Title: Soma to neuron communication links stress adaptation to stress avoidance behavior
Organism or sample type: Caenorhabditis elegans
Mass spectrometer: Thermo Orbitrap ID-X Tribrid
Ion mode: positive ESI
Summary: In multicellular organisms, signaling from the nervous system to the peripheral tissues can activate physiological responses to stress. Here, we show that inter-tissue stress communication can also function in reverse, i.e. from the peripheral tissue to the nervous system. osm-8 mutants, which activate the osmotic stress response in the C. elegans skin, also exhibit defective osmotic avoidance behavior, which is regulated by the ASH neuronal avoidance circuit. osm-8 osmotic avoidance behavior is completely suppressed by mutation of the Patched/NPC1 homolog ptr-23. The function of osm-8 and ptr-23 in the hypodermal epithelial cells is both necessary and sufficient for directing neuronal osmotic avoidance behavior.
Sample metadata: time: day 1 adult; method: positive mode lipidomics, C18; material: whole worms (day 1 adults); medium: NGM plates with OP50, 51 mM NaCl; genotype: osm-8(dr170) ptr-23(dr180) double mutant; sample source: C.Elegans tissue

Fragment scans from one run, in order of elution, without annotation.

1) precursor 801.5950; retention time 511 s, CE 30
[
mz 86.0964 intens 25
mz 146.9815 intens 64
mz 184.0730 intens 78
mz 185.0789 intens 7
mz 463.2253 intens 7
mz 597.4899 intens 13
mz 619.4703 intens 100
mz 619.5884 intens 8
mz 743.4604 intens 29
]

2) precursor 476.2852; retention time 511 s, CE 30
[
mz 54.3152 intens 90
mz 58.9527 intens 94
mz 60.4624 intens 94
mz 64.7444 intens 83
mz 180.1203 intens 86
mz 320.0511 intens 89
mz 384.5761 intens 100
]

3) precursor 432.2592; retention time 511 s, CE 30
[
mz 67.9076 intens 47
mz 79.0187 intens 48
mz 88.1118 intens 100
mz 159.0654 intens 68
mz 220.7851 intens 48
mz 255.2501 intens 52
mz 368.0705 intens 59
mz 409.8406 intens 59
]

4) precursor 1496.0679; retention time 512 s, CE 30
[
mz 184.0733 intens 100
mz 185.0775 intens 5
mz 246.8916 intens 4
mz 284.1832 intens 7
mz 580.2792 intens 4
mz 597.6416 intens 4
mz 990.2660 intens 5
mz 1002.2614 intens 4
mz 1098.9921 intens 7
]

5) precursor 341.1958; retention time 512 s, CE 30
[
mz 55.1080 intens 96
mz 109.8783 intens 88
mz 112.7069 intens 94
mz 189.5887 intens 97
mz 259.5344 intens 100
]

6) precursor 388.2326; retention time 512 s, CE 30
[
mz 83.3714 intens 59
mz 88.1118 intens 100
mz 99.0971 intens 53
mz 175.4323 intens 62
]

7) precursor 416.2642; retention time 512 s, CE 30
[
mz 65.7952 intens 58
mz 67.9036 intens 65
mz 74.4450 intens 60
mz 88.1122 intens 100
mz 136.6414 intens 72
mz 229.7251 intens 71
mz 274.7894 intens 67
]

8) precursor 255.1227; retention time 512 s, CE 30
[
mz 54.9692 intens 86
mz 59.2907 intens 100
mz 59.8081 intens 92
mz 73.7139 intens 99
mz 123.0812 intens 92
]

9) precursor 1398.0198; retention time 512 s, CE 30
[
mz 184.0731 intens 100
mz 185.0765 intens 4
mz 830.5765 intens 5
mz 831.5647 intens 4
]

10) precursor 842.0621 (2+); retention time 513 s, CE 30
[
mz 184.0731 intens 100
mz 185.0754 intens 7
mz 219.7543 intens 4
mz 311.3441 intens 4
mz 337.3254 intens 4
mz 523.1745 intens 4
mz 524.3173 intens 6
mz 669.4881 intens 15
mz 670.4894 intens 7
mz 793.4826 intens 6
mz 846.2505 intens 4
mz 852.5480 intens 9
]

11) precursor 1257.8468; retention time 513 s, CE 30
[
mz 146.9823 intens 30
mz 154.9357 intens 27
mz 184.0742 intens 100
mz 524.3168 intens 31
mz 711.7208 intens 26
]

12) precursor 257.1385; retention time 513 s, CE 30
[
mz 51.7161 intens 100
]

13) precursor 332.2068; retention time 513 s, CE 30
[
mz 75.9173 intens 82
mz 96.9295 intens 80
mz 169.0860 intens 100
mz 186.8525 intens 78
mz 191.0245 intens 92
mz 218.9885 intens 83
]

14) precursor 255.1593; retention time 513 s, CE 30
[
mz 88.3952 intens 71
mz 111.0439 intens 93
mz 145.5836 intens 71
mz 167.1076 intens 100
]

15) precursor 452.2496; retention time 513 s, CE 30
[
mz 52.2316 intens 89
mz 80.4661 intens 90
mz 89.7415 intens 99
mz 172.7098 intens 100
mz 225.2347 intens 88
mz 383.8801 intens 96
]

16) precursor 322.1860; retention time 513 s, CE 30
[
mz 54.8437 intens 78
mz 58.9735 intens 76
mz 59.5080 intens 72
mz 97.7550 intens 100
mz 99.0436 intens 81
mz 228.3086 intens 86
]

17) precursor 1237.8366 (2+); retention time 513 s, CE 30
[
mz 184.0730 intens 100
mz 269.5610 intens 21
mz 294.3663 intens 19
mz 564.2579 intens 21
mz 669.4832 intens 21
mz 2078.6921 intens 24
]

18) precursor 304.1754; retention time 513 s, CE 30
[
mz 53.0248 intens 89
mz 66.0471 intens 81
mz 200.2534 intens 73
mz 299.0245 intens 100
]

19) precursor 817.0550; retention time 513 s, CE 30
[
mz 86.0966 intens 25
mz 146.9822 intens 26
mz 163.1164 intens 7
mz 184.0731 intens 100
mz 185.0768 intens 8
mz 204.7579 intens 7
mz 553.8228 intens 6
mz 632.4758 intens 7
mz 633.4805 intens 49
mz 757.4655 intens 12
]

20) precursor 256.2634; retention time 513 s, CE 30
[
mz 71.7136 intens 16
mz 89.6278 intens 17
mz 99.4210 intens 16
mz 125.3066 intens 19
mz 187.0611 intens 19
mz 256.2641 intens 100
]

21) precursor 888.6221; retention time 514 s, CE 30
[
mz 184.0733 intens 100
mz 830.5640 intens 5
]

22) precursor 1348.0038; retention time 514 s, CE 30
[
mz 184.0732 intens 100
mz 780.5551 intens 14
]

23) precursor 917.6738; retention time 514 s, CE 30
[
mz 105.0967 intens 99
mz 169.1077 intens 98
mz 195.8392 intens 96
mz 209.0828 intens 97
mz 225.1329 intens 95
mz 266.3136 intens 100
mz 290.7946 intens 99
mz 327.9415 intens 88
mz 332.3250 intens 92
mz 411.4670 intens 89
mz 415.9833 intens 98
mz 506.3904 intens 99
mz 555.9593 intens 90
mz 582.1984 intens 88
mz 595.3524 intens 93
mz 702.6190 intens 94
mz 798.1689 intens 92
mz 913.4440 intens 98
]

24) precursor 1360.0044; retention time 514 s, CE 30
[
mz 184.0732 intens 100
mz 185.0767 intens 9
mz 193.8238 intens 4
mz 609.7667 intens 4
mz 784.4330 intens 4
mz 793.5472 intens 5
mz 1252.5732 intens 4
]

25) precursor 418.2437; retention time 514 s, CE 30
[
mz 88.1121 intens 95
mz 91.9564 intens 100
mz 113.4454 intens 69
mz 239.5616 intens 82
mz 318.9475 intens 87
]

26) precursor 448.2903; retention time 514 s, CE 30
[
mz 50.5072 intens 45
mz 88.1119 intens 100
mz 118.5595 intens 40
mz 140.1409 intens 47
]

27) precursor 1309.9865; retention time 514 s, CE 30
[
mz 184.0526 intens 4
mz 184.0732 intens 100
mz 668.5397 intens 4
mz 742.5451 intens 9
]

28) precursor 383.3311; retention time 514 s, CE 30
[
mz 58.3194 intens 21
mz 213.9010 intens 26
mz 383.3292 intens 100
]

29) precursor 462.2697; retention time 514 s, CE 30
[
mz 53.5037 intens 78
mz 59.1725 intens 87
mz 61.8032 intens 90
mz 67.4878 intens 75
mz 77.7376 intens 83
mz 91.2048 intens 79
mz 120.7104 intens 88
mz 181.4350 intens 100
mz 284.4113 intens 84
mz 312.7616 intens 86
]

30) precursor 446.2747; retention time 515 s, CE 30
[
mz 70.5604 intens 40
mz 80.0432 intens 44
mz 82.5567 intens 49
mz 88.1124 intens 100
mz 152.3043 intens 47
]

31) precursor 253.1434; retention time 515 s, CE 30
[
mz 56.2648 intens 98
mz 67.2006 intens 100
mz 76.0751 intens 95
]

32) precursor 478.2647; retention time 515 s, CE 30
[
mz 88.1121 intens 100
mz 100.4882 intens 51
mz 176.6811 intens 54
]

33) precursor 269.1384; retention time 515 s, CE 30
[
mz 57.3606 intens 82
mz 72.6247 intens 86
mz 106.4240 intens 98
mz 120.3887 intens 100
mz 151.6296 intens 87
mz 155.9750 intens 87
]

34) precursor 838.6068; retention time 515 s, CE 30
[
mz 184.0731 intens 100
mz 780.5560 intens 4
]

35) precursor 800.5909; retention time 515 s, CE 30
[
mz 184.0731 intens 100
mz 742.5376 intens 6
]

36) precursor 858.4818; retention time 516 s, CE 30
[
mz 119.0854 intens 100
mz 184.0735 intens 78
mz 234.1595 intens 7
mz 242.9050 intens 7
mz 289.8427 intens 7
mz 300.0147 intens 12
mz 427.2533 intens 66
mz 675.4982 intens 10
mz 769.5082 intens 7
mz 799.4828 intens 14
]

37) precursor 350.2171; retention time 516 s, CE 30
[
mz 52.6405 intens 86
mz 58.6307 intens 96
mz 61.0084 intens 84
mz 88.6175 intens 98
mz 129.5655 intens 93
mz 160.1364 intens 100
mz 225.6847 intens 98
]

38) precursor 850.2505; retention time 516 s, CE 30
[
mz 184.0732 intens 100
mz 355.0759 intens 3
mz 467.7758 intens 3
mz 792.5551 intens 5
]

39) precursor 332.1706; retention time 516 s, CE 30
[
mz 54.6283 intens 100
mz 67.1601 intens 91
mz 68.1387 intens 97
mz 86.9535 intens 92
mz 158.2252 intens 94
mz 250.7994 intens 100
]

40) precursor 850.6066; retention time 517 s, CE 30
[
mz 184.0732 intens 100
mz 792.5541 intens 4
]

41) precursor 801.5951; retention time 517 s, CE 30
[
mz 86.0966 intens 10
mz 146.9816 intens 48
mz 184.0730 intens 100
mz 185.0763 intens 6
mz 278.6918 intens 4
mz 597.4888 intens 11
mz 619.4700 intens 58
mz 743.4700 intens 14
]

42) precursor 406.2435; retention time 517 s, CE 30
[
mz 124.8759 intens 99
mz 164.0030 intens 92
mz 196.9720 intens 89
mz 286.2402 intens 100
mz 311.2144 intens 100
]

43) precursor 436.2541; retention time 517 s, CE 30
[
mz 66.0695 intens 19
mz 71.0856 intens 19
mz 72.0668 intens 17
mz 72.9366 intens 23
mz 88.8778 intens 19
mz 88.9207 intens 22
mz 149.0238 intens 100
mz 167.0338 intens 35
]

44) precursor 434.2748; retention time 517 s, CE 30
[
mz 73.0940 intens 88
mz 88.1120 intens 99
mz 99.0438 intens 100
mz 335.7430 intens 74
]

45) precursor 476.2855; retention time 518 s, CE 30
[
mz 59.0606 intens 99
mz 66.0684 intens 100
mz 82.0851 intens 95
mz 320.9473 intens 100
]

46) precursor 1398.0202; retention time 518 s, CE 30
[
mz 184.0733 intens 100
mz 293.9238 intens 11
mz 896.5948 intens 12
mz 1348.1870 intens 12
]

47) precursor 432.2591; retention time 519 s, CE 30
[
mz 88.1120 intens 100
mz 164.8564 intens 28
mz 190.1222 intens 33
mz 328.2187 intens 27
mz 342.0637 intens 33
]

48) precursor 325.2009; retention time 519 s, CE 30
[
mz 80.3664 intens 93
mz 103.7040 intens 88
mz 126.4724 intens 93
mz 159.8357 intens 95
mz 168.1051 intens 100
]

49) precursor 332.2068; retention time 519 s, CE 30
[
mz 60.5296 intens 64
mz 88.1120 intens 100
mz 89.3666 intens 71
mz 109.0735 intens 72
mz 201.3634 intens 77
mz 302.1078 intens 69
]

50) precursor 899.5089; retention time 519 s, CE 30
[
mz 101.0548 intens 32
mz 172.9150 intens 28
mz 184.0738 intens 100
mz 507.8493 intens 30
]

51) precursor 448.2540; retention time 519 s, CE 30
[
mz 71.8757 intens 26
mz 88.1120 intens 100
mz 90.9951 intens 29
mz 97.0643 intens 31
mz 265.2397 intens 25
]

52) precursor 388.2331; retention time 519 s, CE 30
[
mz 83.9975 intens 28
mz 88.1120 intens 100
mz 102.9516 intens 29
mz 114.0588 intens 25
mz 174.0971 intens 27
mz 191.1213 intens 26
]

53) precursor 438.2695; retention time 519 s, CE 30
[
mz 68.8040 intens 51
mz 78.8517 intens 49
mz 84.4499 intens 44
mz 89.0522 intens 45
mz 99.5513 intens 50
mz 99.5594 intens 56
mz 133.0867 intens 100
mz 180.5943 intens 43
mz 368.8936 intens 49
]

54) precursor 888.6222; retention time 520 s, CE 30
[
mz 93.8696 intens 6
mz 98.8891 intens 6
mz 119.0852 intens 66
mz 120.0895 intens 9
mz 184.0730 intens 100
mz 428.2522 intens 19
mz 429.2513 intens 19
mz 699.8544 intens 6
]

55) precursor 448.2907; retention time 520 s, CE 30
[
mz 74.9759 intens 21
mz 88.1120 intens 100
mz 152.0654 intens 23
mz 223.4196 intens 26
]

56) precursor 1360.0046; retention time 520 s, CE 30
[
mz 184.0725 intens 100
mz 198.0856 intens 19
mz 701.4100 intens 19
mz 1093.4496 intens 19
]

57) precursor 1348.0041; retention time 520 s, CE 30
[
mz 140.9508 intens 25
mz 171.9694 intens 19
mz 184.0741 intens 100
mz 200.7636 intens 22
mz 602.6709 intens 21
mz 633.1964 intens 20
]

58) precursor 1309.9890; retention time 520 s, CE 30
[
mz 158.5092 intens 56
mz 184.0729 intens 100
mz 349.2568 intens 59
mz 528.5006 intens 52
]

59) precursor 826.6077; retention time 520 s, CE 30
[
mz 91.0551 intens 3
mz 127.8337 intens 3
mz 146.9825 intens 5
mz 184.0273 intens 3
mz 184.0732 intens 100
mz 230.7593 intens 3
mz 643.4705 intens 9
mz 656.2318 intens 4
]

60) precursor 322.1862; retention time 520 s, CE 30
[
mz 51.6150 intens 82
mz 57.5467 intens 85
mz 73.8401 intens 91
mz 76.2330 intens 100
mz 89.0473 intens 85
mz 99.0991 intens 86
mz 209.2710 intens 87
]

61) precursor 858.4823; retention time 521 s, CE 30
[
mz 119.0855 intens 100
mz 120.0888 intens 18
mz 121.9253 intens 17
mz 184.0728 intens 64
mz 316.2293 intens 14
mz 428.2556 intens 22
mz 429.2550 intens 60
mz 595.1138 intens 15
]

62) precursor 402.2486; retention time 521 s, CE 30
[
mz 59.0604 intens 38
mz 69.8454 intens 40
mz 79.5322 intens 42
mz 88.1119 intens 100
mz 257.1016 intens 41
]

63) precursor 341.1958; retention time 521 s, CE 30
[
mz 67.5963 intens 73
mz 73.4216 intens 76
mz 74.8344 intens 73
mz 76.6123 intens 75
mz 81.4846 intens 90
mz 121.1017 intens 100
mz 133.9411 intens 90
]

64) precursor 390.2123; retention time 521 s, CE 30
[
mz 96.0349 intens 10
mz 149.0233 intens 100
mz 167.0336 intens 15
mz 230.2064 intens 10
]

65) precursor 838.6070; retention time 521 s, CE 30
[
mz 184.0732 intens 100
mz 185.0765 intens 4
mz 780.5510 intens 5
]

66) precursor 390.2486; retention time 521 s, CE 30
[
mz 71.0854 intens 15
mz 88.1118 intens 11
mz 119.1283 intens 11
mz 149.0231 intens 100
]

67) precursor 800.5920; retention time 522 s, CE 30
[
mz 86.0962 intens 8
mz 103.8944 intens 7
mz 181.2273 intens 7
mz 184.0734 intens 100
mz 242.7453 intens 9
mz 604.0608 intens 7
mz 651.1586 intens 9
]

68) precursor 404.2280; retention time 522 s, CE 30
[
mz 88.1116 intens 100
mz 99.1406 intens 42
mz 99.6354 intens 42
mz 101.7308 intens 46
mz 152.0766 intens 43
mz 361.9929 intens 52
]

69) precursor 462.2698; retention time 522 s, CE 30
[
mz 88.1121 intens 100
mz 91.3911 intens 47
mz 92.6499 intens 53
mz 99.0438 intens 58
mz 102.4243 intens 54
mz 106.8189 intens 51
mz 311.0561 intens 50
]

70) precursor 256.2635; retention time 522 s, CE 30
[
mz 73.0371 intens 30
mz 103.3550 intens 25
mz 125.9812 intens 25
mz 137.6126 intens 24
mz 256.2646 intens 100
]

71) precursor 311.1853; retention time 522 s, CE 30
[
mz 64.6234 intens 100
mz 109.7010 intens 97
mz 221.4952 intens 96
]

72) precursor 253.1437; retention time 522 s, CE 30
[
mz 57.5692 intens 100
mz 81.8375 intens 95
mz 85.7141 intens 98
mz 246.8461 intens 94
mz 247.6260 intens 93
]

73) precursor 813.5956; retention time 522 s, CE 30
[
mz 86.0238 intens 5
mz 86.0962 intens 21
mz 146.9815 intens 67
mz 166.9872 intens 5
mz 184.0733 intens 48
mz 300.3748 intens 5
mz 325.2735 intens 8
mz 354.3459 intens 5
mz 487.2216 intens 5
mz 563.7497 intens 5
mz 609.4920 intens 15
mz 631.4688 intens 100
mz 755.4575 intens 29
]

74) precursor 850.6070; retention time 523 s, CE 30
[
mz 184.0520 intens 4
mz 184.0731 intens 100
mz 792.5610 intens 4
]
